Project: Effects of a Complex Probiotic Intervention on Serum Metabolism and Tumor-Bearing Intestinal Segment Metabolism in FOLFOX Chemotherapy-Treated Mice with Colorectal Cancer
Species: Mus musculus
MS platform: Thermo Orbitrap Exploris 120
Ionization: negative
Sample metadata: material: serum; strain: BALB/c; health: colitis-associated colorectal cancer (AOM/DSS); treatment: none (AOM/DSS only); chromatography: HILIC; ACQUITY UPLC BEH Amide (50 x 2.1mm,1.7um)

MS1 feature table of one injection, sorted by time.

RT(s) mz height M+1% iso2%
55 533.976 5.0e5 - -
55 543.022 4.6e5 - -
55 285.963 4.0e5 - -
55 527.048 3.8e5 - -
55 487.271 2.3e5 - -
55 1009.704 2.1e5 61 -
55 611.305 2.1e5 - -
55 254.989 1.9e5 - -
55 501.282 1.9e5 - -
55 738.023 1.9e5 - -
55 683.098 1.5e5 - -
55 873.066 1.5e5 - -
55 517.256 1.5e5 - -
55 753.996 1.5e5 - -
55 889.040 1.5e5 - -
55 375.078 1.2e5 - -
55 390.955 1.1e5 - -
55 389.031 1.0e5 - -
55 324.064 1.0e5 - -
55 377.195 8.7e4 - -
55 126.019 8.3e4 - -
55 124.040 7.6e4 - -
55 282.008 1.8e6 5 -
55 191.019 1.6e6 9 -
55 154.025 1.6e6 - -
55 653.045 1.5e6 25 15
55 637.071 1.1e6 24 -
55 518.002 1.1e6 17 -
55 502.028 6.9e5 14 -
55 279.034 6.2e5 - -
55 669.020 5.2e5 26 -
55 1006.620 4.6e5 49 -
55 229.143 4.0e5 - -
55 980.603 3.5e5 - -
55 121.999 3.3e5 - -
55 139.001 3.2e5 - -
55 281.088 2.9e5 - -
55 127.014 2.3e5 - -
55 287.961 1.9e5 - -
55 602.980 1.7e5 - -
55 618.953 1.7e5 - -
55 899.529 1.7e5 - -
55 383.014 1.4e5 - -
55 344.984 1.3e5 - -
55 166.013 1.2e5 - -
55 456.990 1.1e5 - -
55 377.052 1.0e5 - -
55 116.934 9.6e4 - -
55 128.046 8.9e4 - -
56 212.001 4.7e5 - -
56 172.991 4.3e5 - -
56 205.159 3.1e5 - -
56 378.084 2.4e5 - -
56 192.051 2.4e5 - -
56 294.929 2.1e5 - -
56 296.927 1.8e5 - -
56 366.985 1.4e5 - -
56 397.124 1.3e5 - -
56 882.548 1.1e5 - -
56 483.911 9.4e4 - -
56 130.059 7.3e4 - -
56 777.559 6.7e4 - -
57 902.543 3.7e5 - -
57 424.086 3.6e5 - -
57 186.987 2.5e5 - -
57 164.056 2.0e5 - -
57 440.060 1.7e5 - -
57 223.027 1.6e5 - -
57 382.959 1.6e5 - -
57 194.045 1.5e5 - -
57 295.007 1.3e5 - -
57 355.019 1.3e5 - -
57 337.075 1.3e5 - -
57 198.113 1.3e5 - -
57 962.630 1.0e5 - -
57 171.051 1.0e5 - -
57 467.936 1.0e5 - -
57 76.970 9.4e4 - -
57 916.565 8.4e4 - -
57 434.282 7.5e4 - -
57 314.064 2.1e5 - -
57 389.289 1.6e5 - -
57 447.204 1.4e5 - -
57 147.066 1.3e5 - -
57 186.055 1.3e5 - -
57 233.154 1.3e5 - -
57 257.238 1.3e5 - -
57 238.064 1.3e5 - -
57 151.061 8.5e4 - -
58 118.059 4.4e5 - -
58 618.274 2.6e5 - -
58 577.373 2.6e5 - -
58 417.321 1.2e5 - -
58 541.263 1.0e5 - -
58 900.591 9.2e4 - -
58 302.042 8.8e4 - -
58 896.527 8.8e4 - -
59 137.986 5.8e5 - -
59 265.066 1.7e5 - -
59 641.088 1.6e5 - -
59 290.087 1.5e5 - -
59 473.201 8.3e4 - -
59 182.988 7.5e4 - -
59 162.055 7.5e4 - -
59 251.014 6.2e4 - -
59 99.008 7.3e5 - -
59 202.071 7.3e5 - -
59 382.113 5.5e5 25 -
59 149.027 2.5e5 - -
59 109.040 1.3e5 - -
59 259.042 1.1e5 - -
59 158.988 1.1e5 - -
59 239.058 1.0e5 - -
59 822.524 9.8e4 - -
59 289.043 9.2e4 - -
59 238.048 9.0e4 - -
59 265.146 6.9e4 - -
59 183.015 6.2e4 - -
60 363.217 4.9e5 23 -
60 445.206 2.8e5 - -
60 227.053 1.4e5 - -
60 448.181 1.3e5 - -
60 242.021 1.2e5 - -
60 593.271 1.0e5 - -
60 762.581 9.7e4 - -
60 936.611 6.4e4 - -
60 965.534 5.5e4 - -
61 295.102 7.7e5 - -
61 235.973 2.9e5 - -
61 286.068 2.5e5 - -
61 125.024 1.8e5 - -
61 114.936 1.4e5 - -
61 335.221 1.2e5 - -
61 262.092 1.1e5 - -
61 153.016 1.1e5 - -
61 88.040 8.6e4 - -
61 157.994 7.4e4 - -
61 313.237 2.7e5 - -
61 269.069 1.9e5 - -
61 290.142 1.7e5 - -
61 226.047 1.2e5 - -
61 231.978 7.8e4 - -
61 778.459 6.8e4 - -
61 368.214 6.4e4 - -
62 129.019 1.8e6 7 -
62 191.082 2.9e5 - -
62 377.208 1.3e5 - -
62 478.292 1.1e5 - -
62 963.635 7.1e4 - -
63 168.033 3.3e5 - -
63 242.069 2.7e5 - -
63 145.050 2.3e5 - -
63 914.549 1.3e5 46 -
63 296.106 1.3e5 - -
63 870.676 1.1e5 - -
63 228.159 1.0e5 - -
63 179.038 7.7e4 - -
63 189.066 6.1e4 - -
63 116.035 5.9e4 - -
63 243.898 5.8e4 - -
63 196.994 5.7e4 - -
63 217.002 1.5e6 9 -
63 156.990 1.3e6 - -
63 267.107 4.8e5 - -
63 846.619 4.5e5 - -
63 201.025 3.5e5 - -
63 137.035 3.0e5 - -
63 199.058 2.0e5 - -
63 310.113 1.9e5 - -
63 138.019 1.6e5 - -
63 898.584 1.5e5 - -
63 361.234 1.4e5 - -
63 363.250 1.1e5 - -
63 365.266 1.0e5 - -
63 473.287 8.1e4 - -
63 314.240 7.1e4 - -
63 684.099 6.9e4 - -
63 267.089 6.7e4 - -
64 146.965 1.3e6 - -
64 253.071 1.8e5 - -
64 143.991 1.6e5 - -
64 209.012 1.5e5 - -
64 354.118 1.5e5 - -
64 114.935 1.3e5 - -
64 555.316 1.3e5 - -
64 232.924 1.0e5 - -
64 593.370 9.2e4 - -
64 250.967 8.5e4 - -
64 341.268 7.9e4 - -
64 871.628 7.5e4 - -
64 234.975 7.3e4 - -
64 287.185 6.8e4 - -
64 942.581 5.9e4 - -
65 327.092 5.0e5 - -
65 865.640 3.9e5 62 -
65 405.284 3.5e5 - -
65 431.300 2.3e5 - -
65 541.336 2.3e5 - -
65 163.060 2.2e5 - -
65 429.284 2.0e5 - -
